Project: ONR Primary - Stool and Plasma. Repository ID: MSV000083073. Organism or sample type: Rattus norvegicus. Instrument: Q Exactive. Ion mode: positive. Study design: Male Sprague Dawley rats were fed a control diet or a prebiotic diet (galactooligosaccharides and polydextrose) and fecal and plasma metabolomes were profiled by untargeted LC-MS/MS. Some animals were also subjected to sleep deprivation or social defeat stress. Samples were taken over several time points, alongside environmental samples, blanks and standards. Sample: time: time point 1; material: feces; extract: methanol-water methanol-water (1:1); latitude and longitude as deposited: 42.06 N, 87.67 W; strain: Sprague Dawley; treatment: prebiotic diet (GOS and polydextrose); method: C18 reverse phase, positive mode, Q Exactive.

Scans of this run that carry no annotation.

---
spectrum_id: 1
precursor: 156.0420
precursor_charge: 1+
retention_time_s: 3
mz_values: [55.935, 60.060, 72.938, 74.097, 90.948, 108.959, 113.964, 114.966, 115.964, 124.109, 130.063, 131.974, 132.959, 132.976, 133.975, 156.042]
intensity_values: [2, 2, 54, 15, 26, 5, 78, 6, 6, 2, 14, 51, 3, 4, 2, 100]

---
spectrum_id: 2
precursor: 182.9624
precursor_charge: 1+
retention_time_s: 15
mz_values: [70.066, 84.081, 86.993, 105.004, 109.076, 116.988, 134.999, 136.000, 144.983, 153.009, 154.010, 158.015, 162.994, 163.994, 172.977, 173.979, 176.025, 181.004]
intensity_values: [1, 1, 1, 4, 1, 6, 87, 10, 6, 67, 7, 3, 100, 11, 12, 1, 3, 2]

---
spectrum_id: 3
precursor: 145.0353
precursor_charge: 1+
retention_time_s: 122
mz_values: [55.935, 56.966, 72.082, 78.998, 84.081, 84.960, 85.029, 86.097, 97.008, 100.022, 102.971, 104.009, 117.070, 118.065, 120.981, 121.966, 122.019, 145.035]
intensity_values: [1, 1, 2, 1, 1, 12, 3, 2, 7, 2, 2, 1, 1, 5, 2, 4, 100, 5]

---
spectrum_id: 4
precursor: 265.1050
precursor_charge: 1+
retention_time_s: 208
mz_values: [53.973, 55.055, 72.081, 84.081, 106.065, 108.036, 177.055, 184.903, 221.116, 247.132, 265.104]
intensity_values: [4, 6, 8, 15, 6, 4, 8, 5, 16, 6, 100]

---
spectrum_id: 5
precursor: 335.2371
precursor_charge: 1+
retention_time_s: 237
mz_values: [79.055, 81.070, 84.082, 95.086, 107.050, 109.065, 119.086, 133.101, 147.117, 149.096, 166.120, 173.097, 235.148, 261.162, 291.210, 307.243, 317.225, 335.237]
intensity_values: [5, 7, 8, 7, 6, 5, 6, 6, 5, 5, 5, 6, 8, 6, 8, 8, 17, 100]

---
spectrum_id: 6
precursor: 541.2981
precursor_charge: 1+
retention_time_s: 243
mz_values: [70.066, 86.097, 144.832, 180.102, 220.076, 404.443, 464.283, 479.297, 528.957, 541.299]
intensity_values: [5, 9, 5, 15, 6, 6, 9, 7, 6, 100]

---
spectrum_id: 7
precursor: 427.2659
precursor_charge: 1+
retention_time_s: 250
mz_values: [79.927, 81.070, 84.081, 86.097, 95.086, 108.968, 116.071, 118.086, 159.117, 236.134, 427.266]
intensity_values: [4, 8, 11, 6, 7, 5, 9, 5, 7, 6, 100]

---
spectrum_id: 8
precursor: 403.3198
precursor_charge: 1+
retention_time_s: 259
mz_values: [70.066, 72.082, 81.070, 84.081, 86.097, 95.086, 105.070, 107.086, 116.071, 119.085, 133.102, 145.101, 147.117, 260.146, 290.102, 321.684, 385.309]
intensity_values: [48, 84, 56, 49, 85, 93, 65, 59, 98, 41, 45, 46, 63, 68, 48, 43, 100]

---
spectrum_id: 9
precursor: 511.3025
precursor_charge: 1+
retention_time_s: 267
mz_values: [80.977, 86.097, 120.066, 270.099, 291.317, 325.115, 489.107, 511.303]
intensity_values: [5, 7, 10, 7, 8, 7, 9, 100]

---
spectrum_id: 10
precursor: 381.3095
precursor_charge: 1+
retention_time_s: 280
mz_values: [67.055, 72.081, 81.070, 95.086, 98.060, 109.101, 115.087, 145.101, 159.117, 187.111, 257.190, 328.263, 345.290, 346.273, 362.288, 363.302, 364.284, 381.309]
intensity_values: [4, 13, 6, 4, 3, 4, 4, 4, 4, 4, 6, 6, 4, 7, 4, 8, 11, 100]

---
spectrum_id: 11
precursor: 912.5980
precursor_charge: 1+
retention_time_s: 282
mz_values: [63.981, 67.071, 137.079, 248.292, 431.276, 432.278, 502.292, 504.312, 505.316, 765.057]
intensity_values: [2, 2, 2, 2, 71, 8, 2, 100, 14, 3]

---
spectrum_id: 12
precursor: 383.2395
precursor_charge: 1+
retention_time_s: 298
mz_values: [65.987, 69.071, 72.081, 95.086, 109.101, 159.117, 161.132, 173.132, 193.157, 207.850, 304.879, 331.337, 365.320, 383.240]
intensity_values: [4, 6, 10, 10, 6, 13, 7, 7, 7, 5, 5, 6, 8, 100]

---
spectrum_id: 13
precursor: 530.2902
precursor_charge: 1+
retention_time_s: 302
mz_values: [130.860, 224.131, 530.288]
intensity_values: [7, 6, 100]

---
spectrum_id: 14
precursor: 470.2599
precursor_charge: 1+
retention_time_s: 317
mz_values: [80.948, 117.963, 365.373, 399.370, 429.229, 447.242, 448.242, 465.254]
intensity_values: [12, 5, 6, 6, 19, 100, 8, 11]

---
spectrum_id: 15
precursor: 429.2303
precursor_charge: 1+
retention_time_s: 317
mz_values: [51.982, 81.071, 95.086, 107.086, 109.102, 119.085, 121.101, 133.102, 159.116, 225.163, 334.935, 411.290, 420.337, 429.231]
intensity_values: [16, 25, 63, 44, 31, 23, 25, 26, 35, 24, 25, 65, 26, 100]

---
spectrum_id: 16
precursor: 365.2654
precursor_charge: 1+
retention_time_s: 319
mz_values: [81.070, 83.086, 124.086, 170.127, 365.267]
intensity_values: [6, 7, 7, 8, 100]

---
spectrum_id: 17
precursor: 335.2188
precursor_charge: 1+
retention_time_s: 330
mz_values: [65.884, 69.900, 79.873, 81.071, 93.070, 120.842, 141.875, 159.118, 169.101, 209.132, 211.148, 260.989, 277.195, 317.226, 335.223]
intensity_values: [6, 6, 7, 11, 8, 7, 7, 9, 8, 14, 17, 8, 10, 22, 100]

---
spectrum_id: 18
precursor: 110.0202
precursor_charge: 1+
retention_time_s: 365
mz_values: [56.965, 60.045, 67.055, 67.936, 68.943, 72.938, 77.999, 81.034, 81.070, 86.007, 87.005, 88.005, 90.948, 96.010, 97.010, 99.012, 105.004, 106.015]
intensity_values: [1, 2, 9, 4, 4, 5, 5, 4, 3, 3, 100, 10, 4, 15, 11, 1, 4, 2]

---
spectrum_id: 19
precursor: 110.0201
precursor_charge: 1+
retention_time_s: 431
mz_values: [55.055, 67.055, 67.936, 68.943, 69.071, 72.938, 77.999, 81.070, 86.007, 87.005, 88.005, 90.948, 96.010, 97.010, 99.014, 106.015]
intensity_values: [2, 8, 4, 2, 4, 4, 4, 3, 4, 100, 17, 3, 18, 15, 2, 1]

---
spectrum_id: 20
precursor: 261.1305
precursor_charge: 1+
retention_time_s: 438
mz_values: [140.014, 243.211, 261.131]
intensity_values: [7, 16, 100]

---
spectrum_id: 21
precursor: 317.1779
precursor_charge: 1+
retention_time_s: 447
mz_values: [55.937, 167.058, 243.899, 288.850, 317.177]
intensity_values: [5, 6, 7, 7, 100]

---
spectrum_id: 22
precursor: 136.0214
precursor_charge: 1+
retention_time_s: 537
mz_values: [59.050, 66.003, 73.932, 91.055, 95.061, 107.086, 109.076, 136.022]
intensity_values: [2, 2, 2, 5, 4, 3, 5, 100]

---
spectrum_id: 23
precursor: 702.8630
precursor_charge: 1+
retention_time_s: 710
mz_values: [90.977, 158.964, 223.886, 226.951, 362.927]
intensity_values: [47, 58, 5, 100, 15]

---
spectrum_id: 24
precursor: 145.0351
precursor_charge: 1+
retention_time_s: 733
mz_values: [62.930, 78.998, 84.960, 97.008, 102.971, 104.009, 120.981, 121.966, 122.019, 140.030, 145.035]
intensity_values: [1, 1, 14, 8, 4, 2, 2, 12, 100, 2, 5]
